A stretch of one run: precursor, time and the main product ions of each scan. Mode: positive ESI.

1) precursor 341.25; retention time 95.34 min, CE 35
m/z  rel. int. (%)
325.34  100
273.06  5
298.25  4
249.32  3
316.54  2
315.30  2
247.41  2
307.47  2
193.16  2
265.46  2
167.04  2
109.05  2
255.31  2
225.02  2
153.95  2
282.64  1
111.26  1
269.18  1
238.94  1

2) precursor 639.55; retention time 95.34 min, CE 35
m/z  rel. int. (%)
621.57  100
285.04  94
598.24  34
593.04  33
389.33  30
580.92  30
604.64  29
195.19  20
483.35  17
387.16  16
563.24  12

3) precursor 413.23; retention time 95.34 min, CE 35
m/z  rel. int. (%)
395.03  100
291.36  38
355.28  32
251.33  31
339.37  22
352.77  20
319.50  18
275.21  15
193.22  14
220.08  13
255.33  11
372.13  10
340.04  7

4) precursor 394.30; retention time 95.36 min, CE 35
m/z  rel. int. (%)
376.71  100
358.90  47
377.41  39
163.24  25
348.25  23
159.01  19
345.13  19
209.90  18
353.14  16
209.21  16
182.92  9
390.21  9
341.07  8
334.04  7

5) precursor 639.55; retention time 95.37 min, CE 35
m/z  rel. int. (%)
621.52  100
389.22  68
611.24  53
221.04  32
423.14  28
417.24  27
597.45  20
399.56  18
567.28  17
303.41  15
479.35  13
343.31  13
595.36  11
407.27  11
406.45  10
581.31  10
361.22  10
513.17  10
622.69  9
493.36  9
351.75  8
584.32  8

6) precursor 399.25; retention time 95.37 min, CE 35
m/z  rel. int. (%)
381.41  100
125.10  39
330.24  35
305.19  33
278.98  26
382.17  26
332.27  25
311.16  24
156.85  23
285.51  18
255.98  15
213.98  12
179.18  11
368.25  11
297.30  10
319.79  10
271.02  10
283.89  9
353.60  9
321.39  9
249.30  9
269.14  8

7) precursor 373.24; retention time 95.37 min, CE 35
m/z  rel. int. (%)
355.32  100
354.65  38
337.28  18
342.09  10
281.25  9
279.36  8
265.32  8
311.32  7
297.08  6
283.45  5
298.31  5
273.26  4
339.31  4
155.29  4
299.16  4
255.89  4
338.38  4
289.37  4
343.19  3
291.25  3
197.02  3
176.97  3

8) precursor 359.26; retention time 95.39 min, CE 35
m/z  rel. int. (%)
341.22  100
251.29  29
265.43  9
247.37  6
315.41  3
135.03  3
341.98  2
233.31  2
323.25  2
317.28  1
191.15  1
206.99  1
166.77  1
359.12  1

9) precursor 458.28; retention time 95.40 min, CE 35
m/z  rel. int. (%)
439.99  100
440.60  50
409.20  22
326.46  19
364.79  17
206.84  15
346.43  14
373.26  13
411.20  13
412.77  12
254.60  11
395.37  10
324.04  9
135.84  7
381.18  6
290.72  6
429.24  6
441.78  5

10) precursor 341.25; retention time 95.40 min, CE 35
m/z  rel. int. (%)
323.20  100
142.98  11
135.04  10
260.83  9
173.04  8
201.23  7
133.07  6
169.21  6
305.21  6
223.19  6
303.13  5
247.38  5
211.06  4
183.09  4
267.37  4
144.85  3
306.99  3
150.99  3
285.35  3
239.15  3
158.94  2
106.83  2

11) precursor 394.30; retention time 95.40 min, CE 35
m/z  rel. int. (%)
345.03  100
376.05  75
296.11  65
314.52  46
353.37  30
341.23  29
320.18  26
359.30  22
358.19  21
376.69  20
348.65  19
362.97  19
377.40  18
253.30  17
137.21  16
146.87  15
271.20  15
346.03  9
307.03  8
191.71  7
347.85  7
309.23  4

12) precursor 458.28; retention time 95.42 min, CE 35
m/z  rel. int. (%)
440.07  100
441.04  51
441.64  38
324.49  25
207.06  24
217.27  19
250.81  15
309.55  12
427.26  11
423.09  11
412.17  11
377.20  9
183.30  8
393.56  7
422.35  6
223.25  5
179.93  5
130.97  5
299.02  4
313.10  4
321.30  3

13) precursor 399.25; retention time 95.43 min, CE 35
m/z  rel. int. (%)
381.36  100
363.42  24
241.17  22
213.04  17
169.01  13
337.28  13
359.11  13
297.26  12
326.23  12
207.04  11
184.09  11
365.51  11
185.08  10
279.11  10
312.26  10
281.26  10
289.27  9
269.15  8
353.38  8
227.86  8
261.26  7
265.18  7

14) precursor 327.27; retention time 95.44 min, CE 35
m/z  rel. int. (%)
311.31  100
280.14  15
297.31  11
215.08  11
293.31  10
154.19  10
253.11  9
241.08  7
298.15  6
247.11  5
249.19  4
183.01  4
251.62  4
309.37  4
261.10  4
130.98  3
251.01  3
158.10  3
312.25  3
136.72  3
115.01  3
157.02  2

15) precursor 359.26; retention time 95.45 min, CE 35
m/z  rel. int. (%)
341.22  100
251.22  45
265.29  10
315.42  6
247.23  3
323.05  2
313.00  2
134.80  1
303.32  1
267.22  1
299.39  1
185.11  1
324.05  1

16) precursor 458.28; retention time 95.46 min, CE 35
m/z  rel. int. (%)
440.60  100
439.94  89
441.29  84
234.07  45
382.27  39
374.77  33
390.28  29
227.52  25
381.30  22
323.19  19
327.76  16
409.40  16
191.66  13
133.03  13
370.89  12
190.72  11
325.24  8
315.32  8
399.98  7
160.43  7
367.16  6
413.20  6

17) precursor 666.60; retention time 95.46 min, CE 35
m/z  rel. int. (%)
407.56  100
494.17  46
613.13  46
422.10  37
477.45  28
627.24  19

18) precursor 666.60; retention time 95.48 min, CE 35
m/z  rel. int. (%)
211.11  100
631.23  60
437.31  55
646.57  53
550.21  47
473.40  43

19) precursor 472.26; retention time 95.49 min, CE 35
m/z  rel. int. (%)
454.76  100
441.19  42
356.71  40
271.23  32
409.23  29
385.49  23
423.48  21
223.08  20
453.82  19
149.38  18
365.06  17
349.19  11
447.77  11
436.67  10

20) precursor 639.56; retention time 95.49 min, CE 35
m/z  rel. int. (%)
621.43  100
582.53  81
333.20  64
387.25  62
407.49  51
570.55  48
219.23  47
388.95  42
204.81  28
608.47  28
598.52  22
611.47  22
343.57  21
563.47  20
449.31  17
475.24  16
603.93  14
284.19  14
369.07  13
555.51  12
250.51  11
554.19  9

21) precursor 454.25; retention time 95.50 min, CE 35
m/z  rel. int. (%)
436.48  100
423.45  84
323.43  82
363.91  66
353.34  65
367.37  56
435.80  46
437.21  42
405.68  39
160.19  39
411.93  38
319.19  38
434.12  35
381.96  32
267.23  31
176.91  31
197.01  31
313.25  30
386.90  29
274.79  26
159.13  25
418.33  25

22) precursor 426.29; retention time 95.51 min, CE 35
m/z  rel. int. (%)
408.22  100
339.49  51
389.94  27
381.47  21
275.36  20
280.17  18
202.15  16
337.09  16
414.06  14
341.25  11
406.41  10
398.08  9
315.21  9
332.25  9
394.73  9
411.00  8
407.42  8
321.20  8
390.95  7
408.94  6
214.97  5
309.80  4

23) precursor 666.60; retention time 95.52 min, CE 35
m/z  rel. int. (%)
648.83  100
621.24  54
606.60  51
604.62  38
629.90  31
623.37  31
492.49  26
384.63  20
530.03  19

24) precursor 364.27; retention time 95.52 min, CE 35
m/z  rel. int. (%)
346.16  100
354.81  43
347.00  39
345.27  37
242.62  34
307.50  28
197.11  24
206.98  23
156.87  21
258.42  20
251.46  19
278.28  18
136.14  18
181.11  12
198.69  9
127.17  9
334.35  9
187.02  8

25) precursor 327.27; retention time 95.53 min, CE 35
m/z  rel. int. (%)
311.23  100
297.50  22
298.29  16
250.99  13
280.12  8
109.02  6
253.01  5
295.20  5
241.07  4
249.35  4
200.99  3
302.28  3
312.25  3
157.01  3
240.08  3
213.13  2
175.03  2
269.20  2
147.27  2
327.52  2
283.40  2
293.05  2

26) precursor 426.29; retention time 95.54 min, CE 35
m/z  rel. int. (%)
408.06  100
409.29  38
281.12  21
357.30  20
377.10  16
380.21  15
339.28  15
313.07  13
255.92  13
225.13  11
349.22  10
385.05  10
411.19  9
359.36  8
391.45  8
268.25  8
213.19  8
205.85  7
157.94  7
267.40  7
301.16  7
384.32  6

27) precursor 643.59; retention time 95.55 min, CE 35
m/z  rel. int. (%)
526.41  100
444.97  61
611.84  52

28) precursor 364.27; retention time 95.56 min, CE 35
m/z  rel. int. (%)
346.31  100
347.02  41
310.94  37
133.05  32
234.83  30
315.08  28
287.14  26
233.33  25
323.29  24
345.58  23
328.37  21
236.31  19
319.50  19
256.63  17
165.11  14
149.09  11
320.83  9
201.30  9

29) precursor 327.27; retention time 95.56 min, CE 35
m/z  rel. int. (%)
311.07  100
280.04  60
311.76  44
215.22  36
143.13  30
298.01  28
249.15  23
295.43  22
284.18  22
293.35  21
294.21  19
229.16  16
252.59  14
140.91  13
210.98  13
216.86  12
239.18  12
225.10  11
210.33  10
190.01  8
137.01  7
227.23  7

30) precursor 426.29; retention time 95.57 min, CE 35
m/z  rel. int. (%)
408.06  100
390.84  43
381.15  31
366.14  17
203.19  15
157.16  15
409.15  15
373.40  12
281.24  11
154.83  10
215.52  10
314.38  8
322.82  8
385.13  8
396.45  8
147.07  6
217.09  6
389.32  5
375.05  4
341.12  4
357.31  4

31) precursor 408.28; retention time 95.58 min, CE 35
m/z  rel. int. (%)
373.20  100
390.19  74
355.17  48
286.82  46
343.50  41
359.17  40
372.48  33
259.69  31
391.53  29
301.10  25
210.92  24
338.34  23
390.86  22
172.92  19
267.27  19
247.29  17
135.07  14
350.52  14
356.57  12
265.30  12
248.88  12
214.69  11

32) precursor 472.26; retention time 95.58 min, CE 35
m/z  rel. int. (%)
454.07  100
441.28  70
405.15  40
430.97  32
437.36  31
428.85  31
408.83  28
349.09  26
455.02  20
278.37  16
436.61  15
279.45  14
381.24  14
426.14  13
323.05  12
229.40  10
181.15  10
429.78  10
331.57  10
418.96  9
273.31  9
195.38  8

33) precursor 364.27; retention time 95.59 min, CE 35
m/z  rel. int. (%)
346.16  100
347.08  67
292.60  35
236.49  33
183.15  28
235.21  23
293.24  21
318.39  21
315.30  20
295.23  18
179.46  18
223.35  17
108.99  17
336.86  16
333.05  15
139.27  15
148.62  13
110.58  12
113.05  11
161.07  10
300.83  10
310.30  10

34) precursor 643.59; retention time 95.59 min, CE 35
m/z  rel. int. (%)
607.61  100
556.30  69
612.69  60
620.28  54
338.19  23
475.31  23
555.45  23
525.24  16
338.98  14

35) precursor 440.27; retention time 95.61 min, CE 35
m/z  rel. int. (%)
422.05  100
394.44  29
423.23  23
145.04  22
424.74  20
386.61  19
284.08  17
160.85  13
395.56  10
303.16  10
353.04  10
245.05  9
257.32  9
369.48  9
385.14  9
185.12  8
263.06  8
365.76  8
243.71  8
206.10  7
398.85  7
350.99  7

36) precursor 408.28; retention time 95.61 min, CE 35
m/z  rel. int. (%)
390.15  100
391.35  24
373.57  19
173.21  18
265.38  16
337.28  11
263.32  10
226.29  10
343.54  9
377.22  9
334.26  8
286.82  8
309.45  7
295.83  6
323.25  6
135.11  6
304.87  5
213.90  4
355.18  4
300.05  3
364.32  2
381.16  2

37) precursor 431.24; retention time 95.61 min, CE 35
m/z  rel. int. (%)
413.34  100
397.40  67
329.34  60
321.07  53
343.22  45
381.76  41
283.20  37
287.36  28
228.24  21
385.11  21
293.12  20
412.51  19
359.31  19
245.23  19
217.00  19
221.15  18
243.14  17
247.03  16
347.34  16
369.41  15
372.20  14
360.46  14

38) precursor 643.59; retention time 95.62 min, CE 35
m/z  rel. int. (%)
503.97  100
625.50  96
612.01  43

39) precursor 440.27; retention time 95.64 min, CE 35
m/z  rel. int. (%)
422.05  100
404.89  39
277.47  18
381.58  13
321.13  12
237.35  9
351.08  8
195.34  8
283.19  7
391.28  6
266.21  6
263.05  6
221.22  6
190.02  5
218.98  5
155.02  4
352.82  4
354.30  4
231.21  4
203.27  4
199.34  4

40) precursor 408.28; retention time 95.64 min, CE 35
m/z  rel. int. (%)
373.01  100
390.08  95
287.10  73
391.12  70
359.36  64
355.21  62
377.17  56
203.39  53
348.24  48
123.05  46
357.26  36
363.45  36
187.16  35
323.29  28
317.75  22
264.98  17

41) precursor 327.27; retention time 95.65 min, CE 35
m/z  rel. int. (%)
310.21  100
297.12  29
279.24  24
250.14  9
282.34  5
292.26  5
227.98  4
214.10  3
296.51  2
227.12  2
129.03  2
97.08  2
143.05  2
300.30  2
130.00  2
123.22  2
180.01  2
183.11  2
151.20  1
311.30  1
294.34  1
319.26  1

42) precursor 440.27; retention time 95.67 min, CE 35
m/z  rel. int. (%)
422.26  100
399.29  81
422.95  65
244.95  64
404.97  46
295.15  33
410.30  32
355.23  31
389.30  30
165.09  29
386.78  29
154.97  25
394.08  24
131.05  18
353.52  14
147.25  12
142.87  12
158.67  11
148.86  7

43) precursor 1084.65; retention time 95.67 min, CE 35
m/z  rel. int. (%)
817.22  100
963.38  56
1065.08  46
639.05  38
1066.55  35
962.74  34
611.02  27
628.71  21
1067.64  20
891.50  19
485.30  19
1071.10  16
697.40  14

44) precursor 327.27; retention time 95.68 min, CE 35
m/z  rel. int. (%)
310.21  100
297.12  22
279.34  16
292.31  8
214.12  4
250.24  4
196.41  4
213.49  4
293.58  4
286.12  3
200.05  3
281.78  2
98.08  2
194.27  2
198.24  2
173.70  2
184.00  2
227.17  2
148.53  2
229.96  2
242.34  2
130.02  2

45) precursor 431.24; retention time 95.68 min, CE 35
m/z  rel. int. (%)
413.17  100
289.14  56
357.07  54
362.39  38
225.97  33
400.46  31
316.30  26
277.41  25
200.93  20
235.44  20
303.79  20
359.30  20
325.37  17
431.03  16
283.32  13
373.52  13
371.32  12
241.31  11
227.22  11
198.95  11
169.22  9
395.29  8

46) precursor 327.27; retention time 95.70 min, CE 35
m/z  rel. int. (%)
310.26  100
279.21  19
297.00  15
292.15  7
311.17  7
250.21  6
213.93  5
239.98  5
281.68  4
128.99  4
227.97  4
282.47  3
130.09  3
166.79  3
110.07  2
210.25  2
249.11  2
196.81  1
199.89  1

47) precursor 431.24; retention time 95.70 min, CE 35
m/z  rel. int. (%)
397.55  100
281.25  54
373.57  42
413.32  30
389.41  29
381.94  25
395.06  24
412.35  19
199.01  18
315.29  14
169.93  14
370.94  14
317.05  13
367.67  12
357.19  12
165.92  12
385.25  11
265.37  9
261.09  9
343.54  9
255.96  8
422.32  7

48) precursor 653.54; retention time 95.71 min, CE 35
m/z  rel. int. (%)
635.65  100
445.38  16
399.31  13
625.87  12
431.26  11
469.61  9
383.24  9
599.41  8
471.10  8
281.34  6
221.22  6
214.85  6
511.49  6
463.86  5
425.48  5
359.12  5
523.29  5
235.18  4
387.01  4
401.22  4
251.41  4
403.05  4

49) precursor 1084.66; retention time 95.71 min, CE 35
m/z  rel. int. (%)
1067.55  100
785.18  41
963.77  30
721.02  26
371.27  16
983.21  16
674.56  15
736.65  12
697.09  10
741.38  10
719.38  7
919.51  6
477.35  5
546.72  5
433.55  5
979.33  4

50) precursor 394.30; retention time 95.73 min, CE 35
m/z  rel. int. (%)
212.93  100
325.14  73
353.25  53
280.98  47
136.79  40
196.59  38
298.08  30
309.13  25
377.50  23
357.67  19
359.03  14
150.14  10

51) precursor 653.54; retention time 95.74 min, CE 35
m/z  rel. int. (%)
635.55  100
383.34  15
299.19  14
541.46  13
471.81  11
387.28  10
362.41  10
573.53  10
186.82  9
443.52  9
592.68  9
505.21  9
597.41  8
401.44  8
389.10  7
295.21  7
456.08  6
359.15  6
369.56  6
261.53  6
247.20  6
341.28  5

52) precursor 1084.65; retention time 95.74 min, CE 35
m/z  rel. int. (%)
461.22  100
387.17  72
1067.64  71
881.34  65
925.42  63
682.98  58
529.03  46
677.67  41
549.12  40
875.19  36
401.36  32
329.43  31
1005.51  31
963.03  30
363.56  29
759.80  27
567.35  26
1023.60  17

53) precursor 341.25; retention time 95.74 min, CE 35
m/z  rel. int. (%)
325.20  100
307.11  5
325.84  3
196.88  3
249.38  3
312.42  3
185.11  2
136.93  2
226.83  2
136.01  2
123.10  2
212.94  1
171.18  1
287.30  1
296.71  1
298.13  1
229.32  1
219.18  1
204.97  1

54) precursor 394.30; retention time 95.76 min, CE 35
m/z  rel. int. (%)
376.13  100
323.41  50
266.04  38
241.65  34
377.34  30
353.12  26
345.02  25
181.14  22
341.34  20
373.37  19
334.21  17
167.00  17
306.25  17
338.54  15
283.45  12
329.13  10
267.05  9
350.54  8
298.22  8
245.42  7
157.10  7
363.14  7

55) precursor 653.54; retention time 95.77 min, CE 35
m/z  rel. int. (%)
599.71  100
609.81  92
187.04  85
585.89  82
445.15  71
635.50  59
323.26  58
390.44  58
310.84  57
580.07  55
469.52  47
403.73  45
391.24  42
453.04  24
401.42  22
407.21  22

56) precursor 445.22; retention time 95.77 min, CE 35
m/z  rel. int. (%)
427.40  100
429.02  89
331.16  38
426.60  38
369.43  32
367.21  29
395.90  29
409.13  27
311.07  25
209.18  23
270.99  21
291.40  20
341.12  20
315.15  20
371.66  18
335.20  18
197.97  15
214.91  15
387.34  14
245.28  14
227.79  13
253.12  13

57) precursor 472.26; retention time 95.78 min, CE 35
m/z  rel. int. (%)
422.70  100
455.25  96
414.79  91
454.12  82
375.89  67
158.86  52
435.97  50
262.81  46
211.06  45
431.22  42
389.56  41
185.18  37
243.04  30
404.40  26
152.28  26
206.49  25
383.31  23
292.00  22
441.40  21
218.63  20
401.14  20
277.97  18

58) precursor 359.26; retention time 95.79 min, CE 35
m/z  rel. int. (%)
341.35  100
251.25  44
265.18  8
247.35  4
315.03  2
134.95  2
233.08  1
150.97  1
221.94  1
211.03  1
165.05  1
271.09  1
191.11  1

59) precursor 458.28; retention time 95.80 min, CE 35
m/z  rel. int. (%)
441.23  100
440.17  54
409.44  25
367.24  21
439.36  17
315.25  12
422.51  10
370.23  9
242.04  8
263.00  8
387.22  7
427.23  6
364.13  6
404.89  6
344.42  5
240.20  5
244.27  4
186.76  4
442.75  3
295.27  3
294.02  3
373.40  3

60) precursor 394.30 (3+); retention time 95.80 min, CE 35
m/z  rel. int. (%)
358.56  100
295.84  97
304.20  65
229.11  52
457.39  47
375.82  35
377.27  26
348.08  23
365.05  16
341.39  15
398.68  15
352.80  13

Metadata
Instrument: LTQ-FT (Thermo Fisher Scientific)
Sample: a blank or control run
Dataset: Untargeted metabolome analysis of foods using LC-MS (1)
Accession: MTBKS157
